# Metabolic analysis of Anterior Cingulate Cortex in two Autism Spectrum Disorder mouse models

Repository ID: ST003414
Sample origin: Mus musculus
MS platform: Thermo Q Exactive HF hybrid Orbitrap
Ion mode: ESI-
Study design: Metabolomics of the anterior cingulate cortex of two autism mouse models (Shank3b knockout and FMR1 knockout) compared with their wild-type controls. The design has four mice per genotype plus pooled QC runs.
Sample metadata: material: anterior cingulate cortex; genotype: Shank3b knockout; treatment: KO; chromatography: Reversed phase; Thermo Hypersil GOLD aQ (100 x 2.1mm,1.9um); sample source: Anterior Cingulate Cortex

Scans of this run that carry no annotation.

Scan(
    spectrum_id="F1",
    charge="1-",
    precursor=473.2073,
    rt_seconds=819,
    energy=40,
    peak_list=[
    (55.930, 26),
    (73.074, 30),
    (155.891, 26),
    (162.833, 28),
    (169.180, 29),
    (286.096, 32),
    (297.153, 41),
    (302.305, 100),
    (373.267, 31)
]
)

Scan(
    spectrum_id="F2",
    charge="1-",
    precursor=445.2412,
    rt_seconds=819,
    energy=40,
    peak_list=[
    (52.893, 15),
    (116.929, 16),
    (198.956, 16),
    (302.284, 47),
    (445.241, 100)
]
)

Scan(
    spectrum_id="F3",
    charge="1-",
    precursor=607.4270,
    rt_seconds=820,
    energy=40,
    peak_list=[
    (53.999, 27),
    (59.014, 100),
    (101.132, 29),
    (131.145, 32),
    (137.058, 28),
    (303.181, 32),
    (547.403, 77)
]
)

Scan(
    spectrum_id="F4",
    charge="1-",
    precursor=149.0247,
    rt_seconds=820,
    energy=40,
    peak_list=[
    (72.224, 100)
]
)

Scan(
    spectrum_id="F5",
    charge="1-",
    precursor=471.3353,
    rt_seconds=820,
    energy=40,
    peak_list=[
    (131.911, 8),
    (208.977, 37),
    (210.957, 16),
    (211.764, 9),
    (226.987, 39),
    (282.223, 100),
    (302.278, 31),
    (363.150, 15),
    (381.160, 42),
    (392.435, 9),
    (471.337, 56)
]
)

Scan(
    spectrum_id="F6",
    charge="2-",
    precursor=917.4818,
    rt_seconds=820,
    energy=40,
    peak_list=[
    (133.288, 11),
    (201.837, 11),
    (208.931, 19),
    (218.931, 12),
    (258.890, 10),
    (290.089, 28),
    (302.276, 16),
    (302.310, 26),
    (318.887, 15),
    (341.621, 12),
    (917.480, 100),
    (1178.466, 17),
    (1544.858, 20),
    (1754.905, 13)
]
)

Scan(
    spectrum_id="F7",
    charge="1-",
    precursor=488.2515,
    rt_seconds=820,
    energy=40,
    peak_list=[
    (101.137, 48),
    (131.015, 46),
    (157.986, 39),
    (302.287, 100),
    (488.253, 95)
]
)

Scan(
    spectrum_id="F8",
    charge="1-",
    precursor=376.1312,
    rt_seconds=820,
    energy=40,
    peak_list=[
    (53.902, 29),
    (59.014, 47),
    (70.879, 32),
    (199.171, 69),
    (302.282, 100),
    (302.319, 47),
    (376.132, 66)
]
)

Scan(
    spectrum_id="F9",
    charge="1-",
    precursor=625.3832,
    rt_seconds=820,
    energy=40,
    peak_list=[
    (72.927, 14),
    (306.787, 14),
    (363.150, 32),
    (381.161, 100),
    (508.711, 14),
    (625.382, 17)
]
)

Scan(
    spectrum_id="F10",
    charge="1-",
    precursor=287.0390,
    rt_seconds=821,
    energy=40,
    peak_list=[
    (142.925, 34),
    (278.159, 18),
    (287.041, 100)
]
)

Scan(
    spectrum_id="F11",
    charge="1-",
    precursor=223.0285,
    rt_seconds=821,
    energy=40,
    peak_list=[
    (63.014, 64),
    (89.003, 99),
    (97.948, 69),
    (99.926, 100),
    (149.011, 92),
    (176.894, 61),
    (193.175, 80),
    (202.980, 70)
]
)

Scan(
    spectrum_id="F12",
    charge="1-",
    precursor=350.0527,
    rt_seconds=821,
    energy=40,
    peak_list=[
    (59.965, 43),
    (82.884, 39),
    (256.009, 47),
    (263.943, 57),
    (302.273, 100),
    (302.312, 90)
]
)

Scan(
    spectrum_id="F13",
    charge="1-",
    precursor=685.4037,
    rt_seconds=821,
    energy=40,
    peak_list=[
    (76.034, 34),
    (78.959, 83),
    (214.152, 38),
    (302.290, 96),
    (381.161, 100),
    (521.138, 35),
    (625.385, 86)
]
)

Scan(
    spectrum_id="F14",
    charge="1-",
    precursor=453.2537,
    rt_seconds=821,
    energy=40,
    peak_list=[
    (53.312, 33),
    (59.014, 100),
    (71.719, 37),
    (114.176, 40),
    (114.665, 32),
    (171.121, 38),
    (247.939, 36)
]
)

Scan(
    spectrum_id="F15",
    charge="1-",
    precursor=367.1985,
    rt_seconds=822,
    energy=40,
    peak_list=[
    (63.966, 82),
    (65.445, 100),
    (78.703, 77),
    (82.832, 81),
    (142.508, 87),
    (302.264, 85),
    (302.302, 88)
]
)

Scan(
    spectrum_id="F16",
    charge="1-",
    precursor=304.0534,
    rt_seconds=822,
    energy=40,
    peak_list=[
    (80.968, 27),
    (142.926, 23),
    (172.032, 27),
    (173.028, 100),
    (174.025, 62),
    (210.218, 25),
    (261.043, 23),
    (286.043, 76),
    (287.040, 35),
    (294.755, 22),
    (302.282, 39),
    (304.052, 32)
]
)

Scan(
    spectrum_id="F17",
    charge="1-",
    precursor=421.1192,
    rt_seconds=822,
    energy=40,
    peak_list=[
    (70.067, 6),
    (88.062, 7),
    (99.926, 10),
    (159.817, 6),
    (220.902, 6),
    (233.912, 17),
    (234.920, 11),
    (235.891, 7),
    (236.863, 9),
    (237.871, 17),
    (237.906, 7),
    (251.923, 23),
    (261.945, 8),
    (302.277, 19),
    (421.119, 100)
]
)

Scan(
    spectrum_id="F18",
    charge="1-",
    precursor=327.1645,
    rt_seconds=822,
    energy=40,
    peak_list=[
    (54.017, 10),
    (63.058, 11),
    (92.971, 11),
    (199.008, 35),
    (228.799, 11),
    (327.164, 100)
]
)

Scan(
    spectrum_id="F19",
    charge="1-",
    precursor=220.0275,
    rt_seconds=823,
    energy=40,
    peak_list=[
    (73.062, 1),
    (86.010, 1),
    (88.006, 6),
    (89.003, 9),
    (117.930, 2),
    (118.925, 1),
    (119.157, 1),
    (143.925, 3),
    (176.020, 3),
    (202.017, 3),
    (202.851, 3),
    (220.027, 100)
]
)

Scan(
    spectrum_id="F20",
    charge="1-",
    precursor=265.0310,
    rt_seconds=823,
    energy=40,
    peak_list=[
    (96.960, 45),
    (131.014, 22),
    (133.010, 100),
    (142.925, 5),
    (165.210, 4),
    (221.025, 23),
    (245.024, 5),
    (247.021, 8),
    (265.032, 31)
]
)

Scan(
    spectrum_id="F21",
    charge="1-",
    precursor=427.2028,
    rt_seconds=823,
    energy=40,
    peak_list=[
    (147.844, 19),
    (149.140, 20),
    (154.948, 18),
    (168.964, 52),
    (182.978, 100),
    (302.276, 29),
    (302.307, 30),
    (395.176, 25),
    (418.025, 23),
    (427.202, 80)
]
)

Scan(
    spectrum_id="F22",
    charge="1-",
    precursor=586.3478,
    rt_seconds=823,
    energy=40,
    peak_list=[
    (55.955, 45),
    (74.025, 58),
    (149.137, 50),
    (302.280, 63),
    (560.209, 66),
    (586.343, 100)
]
)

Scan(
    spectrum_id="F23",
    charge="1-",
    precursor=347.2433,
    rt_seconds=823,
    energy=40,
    peak_list=[
    (70.777, 93),
    (118.410, 89),
    (175.014, 94),
    (182.855, 100),
    (206.769, 96)
]
)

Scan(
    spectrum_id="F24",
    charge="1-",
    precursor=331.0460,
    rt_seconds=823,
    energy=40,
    peak_list=[
    (78.017, 24),
    (80.966, 68),
    (142.926, 100),
    (167.174, 23),
    (221.861, 24),
    (302.289, 91),
    (313.036, 34),
    (331.047, 33)
]
)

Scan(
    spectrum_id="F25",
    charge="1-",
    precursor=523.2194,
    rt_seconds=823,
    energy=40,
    peak_list=[
    (92.108, 65),
    (116.929, 100),
    (131.176, 63),
    (142.994, 65),
    (253.027, 85)
]
)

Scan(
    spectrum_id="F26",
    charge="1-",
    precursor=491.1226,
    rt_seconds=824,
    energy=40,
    peak_list=[
    (96.087, 38),
    (129.920, 46),
    (179.917, 35),
    (302.288, 55),
    (491.121, 100)
]
)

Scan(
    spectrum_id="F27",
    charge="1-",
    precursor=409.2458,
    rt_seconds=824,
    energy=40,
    peak_list=[
    (51.822, 21),
    (59.014, 100),
    (79.780, 25),
    (80.971, 28),
    (106.842, 29),
    (212.743, 23)
]
)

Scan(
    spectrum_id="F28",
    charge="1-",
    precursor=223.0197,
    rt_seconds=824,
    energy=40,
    peak_list=[
    (52.936, 61),
    (73.078, 74),
    (74.991, 100),
    (89.003, 98),
    (99.926, 90),
    (120.898, 68),
    (177.906, 85)
]
)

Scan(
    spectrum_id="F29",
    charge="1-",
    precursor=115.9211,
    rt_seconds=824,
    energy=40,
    peak_list=[
    (99.926, 39),
    (115.921, 100)
]
)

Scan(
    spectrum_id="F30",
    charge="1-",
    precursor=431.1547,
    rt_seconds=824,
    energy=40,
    peak_list=[
    (116.929, 100),
    (142.926, 72),
    (160.936, 93),
    (161.868, 26),
    (203.913, 27),
    (232.286, 30),
    (280.342, 32),
    (302.286, 31)
]
)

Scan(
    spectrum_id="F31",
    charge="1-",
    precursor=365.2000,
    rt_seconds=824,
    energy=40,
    peak_list=[
    (120.978, 100),
    (138.988, 25),
    (142.926, 20),
    (365.199, 32)
]
)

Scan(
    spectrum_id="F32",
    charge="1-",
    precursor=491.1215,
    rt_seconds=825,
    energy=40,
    peak_list=[
    (99.051, 40),
    (223.825, 42),
    (448.114, 44),
    (491.119, 100)
]
)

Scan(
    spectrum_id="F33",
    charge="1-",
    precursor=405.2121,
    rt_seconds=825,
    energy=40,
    peak_list=[
    (64.238, 35),
    (90.218, 35),
    (147.644, 43),
    (158.515, 46),
    (175.318, 43),
    (209.923, 38),
    (323.614, 41),
    (391.198, 49),
    (405.212, 100)
]
)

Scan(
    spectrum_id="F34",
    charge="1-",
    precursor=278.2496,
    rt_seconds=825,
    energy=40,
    peak_list=[
    (58.030, 100),
    (132.013, 38),
    (133.010, 43),
    (142.925, 20),
    (146.030, 14),
    (204.907, 18),
    (278.250, 75)
]
)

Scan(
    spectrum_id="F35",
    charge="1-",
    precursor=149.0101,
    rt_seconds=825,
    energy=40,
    peak_list=[
    (58.906, 4),
    (74.991, 25),
    (93.002, 12),
    (97.044, 3),
    (144.876, 4),
    (145.017, 3),
    (149.010, 100)
]
)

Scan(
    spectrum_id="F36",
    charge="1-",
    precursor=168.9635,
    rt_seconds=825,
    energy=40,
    peak_list=[
    (59.013, 10),
    (138.952, 13),
    (154.948, 95),
    (168.964, 100)
]
)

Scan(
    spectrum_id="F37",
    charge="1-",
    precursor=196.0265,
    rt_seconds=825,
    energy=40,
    peak_list=[
    (59.014, 35),
    (132.013, 100),
    (133.009, 73),
    (149.137, 33),
    (176.020, 56),
    (177.896, 26)
]
)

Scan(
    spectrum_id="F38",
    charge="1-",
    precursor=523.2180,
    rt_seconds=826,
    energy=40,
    peak_list=[
    (116.929, 37),
    (212.996, 37),
    (302.293, 100),
    (391.197, 48),
    (505.209, 92)
]
)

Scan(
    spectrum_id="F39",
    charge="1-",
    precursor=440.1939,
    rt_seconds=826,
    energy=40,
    peak_list=[
    (116.929, 100),
    (125.856, 40),
    (126.931, 78),
    (144.942, 48),
    (279.028, 39),
    (302.295, 71),
    (429.793, 37),
    (440.193, 51)
]
)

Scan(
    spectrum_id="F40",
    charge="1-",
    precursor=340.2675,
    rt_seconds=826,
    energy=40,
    peak_list=[
    (66.674, 92),
    (79.911, 97),
    (214.861, 100)
]
)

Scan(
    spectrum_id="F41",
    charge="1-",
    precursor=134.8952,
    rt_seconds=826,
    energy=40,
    peak_list=[
    (99.926, 6),
    (120.978, 1),
    (134.895, 100)
]
)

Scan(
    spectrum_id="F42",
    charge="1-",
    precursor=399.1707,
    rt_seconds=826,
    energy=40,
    peak_list=[
    (154.948, 100),
    (172.958, 8),
    (381.161, 3),
    (399.170, 10)
]
)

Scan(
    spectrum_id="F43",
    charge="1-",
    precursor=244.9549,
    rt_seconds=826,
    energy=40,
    peak_list=[
    (142.925, 100),
    (143.926, 7),
    (244.955, 51)
]
)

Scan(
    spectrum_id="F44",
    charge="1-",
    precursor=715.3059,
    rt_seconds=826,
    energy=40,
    peak_list=[
    (65.909, 5),
    (86.058, 5),
    (174.031, 6),
    (184.128, 5),
    (230.095, 6),
    (302.292, 17),
    (503.140, 6),
    (688.294, 11),
    (715.305, 100)
]
)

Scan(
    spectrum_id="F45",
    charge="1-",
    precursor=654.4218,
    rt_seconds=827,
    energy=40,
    peak_list=[
    (73.041, 12),
    (113.036, 19),
    (114.020, 19),
    (131.047, 13),
    (148.973, 12),
    (237.137, 13),
    (302.299, 32),
    (539.393, 37),
    (654.423, 100)
]
)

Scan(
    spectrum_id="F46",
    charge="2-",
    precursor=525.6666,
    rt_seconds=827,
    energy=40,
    peak_list=[
    (76.934, 8),
    (78.959, 100),
    (82.826, 8),
    (88.720, 10),
    (96.970, 11),
    (127.761, 9),
    (130.245, 9),
    (134.048, 27),
    (158.927, 9),
    (182.642, 9),
    (274.598, 9),
    (292.507, 9),
    (298.346, 8),
    (302.308, 10),
    (390.204, 9),
    (513.661, 9),
    (586.241, 11)
]
)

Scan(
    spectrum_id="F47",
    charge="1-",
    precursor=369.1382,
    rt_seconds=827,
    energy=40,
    peak_list=[
    (62.041, 19),
    (86.028, 21),
    (99.926, 35),
    (115.921, 36),
    (116.929, 100),
    (151.086, 21),
    (322.980, 26),
    (338.965, 23),
    (369.139, 62)
]
)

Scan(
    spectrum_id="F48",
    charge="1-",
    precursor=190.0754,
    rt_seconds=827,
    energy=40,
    peak_list=[
    (58.995, 66),
    (59.014, 60),
    (131.919, 60),
    (133.927, 51),
    (148.940, 84),
    (158.049, 100)
]
)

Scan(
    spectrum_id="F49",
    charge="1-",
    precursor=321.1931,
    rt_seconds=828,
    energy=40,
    peak_list=[
    (74.991, 4),
    (76.970, 45),
    (93.002, 2),
    (94.981, 8),
    (134.994, 4),
    (136.974, 3),
    (149.010, 2),
    (150.989, 8),
    (152.969, 4),
    (287.151, 7),
    (303.182, 43),
    (304.185, 2),
    (305.162, 7),
    (321.193, 100)
]
)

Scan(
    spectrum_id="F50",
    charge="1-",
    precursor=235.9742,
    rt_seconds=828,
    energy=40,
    peak_list=[
    (59.014, 100),
    (191.985, 8),
    (235.974, 5)
]
)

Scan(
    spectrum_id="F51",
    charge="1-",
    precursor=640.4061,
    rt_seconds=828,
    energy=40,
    peak_list=[
    (55.000, 25),
    (113.036, 41),
    (183.125, 43),
    (387.196, 27),
    (393.327, 31),
    (448.684, 30),
    (472.924, 31),
    (492.404, 36),
    (640.401, 100)
]
)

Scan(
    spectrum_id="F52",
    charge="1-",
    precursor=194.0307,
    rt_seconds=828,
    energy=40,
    peak_list=[
    (59.014, 93),
    (73.074, 58),
    (75.898, 57),
    (130.018, 100),
    (132.013, 68),
    (142.843, 62),
    (168.036, 90)
]
)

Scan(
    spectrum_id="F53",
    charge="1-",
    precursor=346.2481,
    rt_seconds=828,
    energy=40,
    peak_list=[
    (93.876, 40),
    (121.032, 38),
    (142.925, 61),
    (143.925, 46),
    (302.276, 68),
    (346.246, 100)
]
)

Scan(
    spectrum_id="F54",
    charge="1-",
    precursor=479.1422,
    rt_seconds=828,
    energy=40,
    peak_list=[
    (144.161, 45),
    (225.175, 54),
    (302.279, 97),
    (352.036, 50),
    (479.138, 100)
]
)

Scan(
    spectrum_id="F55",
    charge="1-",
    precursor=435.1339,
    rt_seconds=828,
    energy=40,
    peak_list=[
    (135.961, 37),
    (180.882, 34),
    (182.952, 32),
    (237.869, 39),
    (291.907, 35),
    (327.366, 34),
    (435.135, 100)
]
)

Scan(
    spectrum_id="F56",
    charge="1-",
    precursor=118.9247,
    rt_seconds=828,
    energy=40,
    peak_list=[
    (70.925, 1),
    (99.926, 2),
    (101.925, 4),
    (101.931, 1),
    (118.925, 100)
]
)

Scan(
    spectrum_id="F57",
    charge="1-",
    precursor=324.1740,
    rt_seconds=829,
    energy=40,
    peak_list=[
    (76.970, 18),
    (78.967, 36),
    (133.882, 15),
    (142.133, 15),
    (237.168, 17),
    (275.253, 15),
    (302.291, 30),
    (306.165, 100),
    (324.174, 80)
]
)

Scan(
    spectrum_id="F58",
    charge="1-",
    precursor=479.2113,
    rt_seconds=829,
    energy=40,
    peak_list=[
    (71.948, 20),
    (116.929, 47),
    (386.037, 21),
    (435.139, 26),
    (479.211, 100)
]
)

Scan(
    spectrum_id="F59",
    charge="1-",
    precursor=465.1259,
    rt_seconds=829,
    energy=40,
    peak_list=[
    (73.074, 18),
    (73.919, 16),
    (116.929, 80),
    (149.115, 15),
    (206.043, 17),
    (251.923, 26),
    (302.309, 36),
    (421.116, 68),
    (465.123, 100)
]
)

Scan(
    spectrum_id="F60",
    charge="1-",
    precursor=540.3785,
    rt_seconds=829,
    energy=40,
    peak_list=[
    (60.919, 30),
    (127.873, 27),
    (240.075, 30),
    (302.308, 45),
    (540.378, 100)
]
)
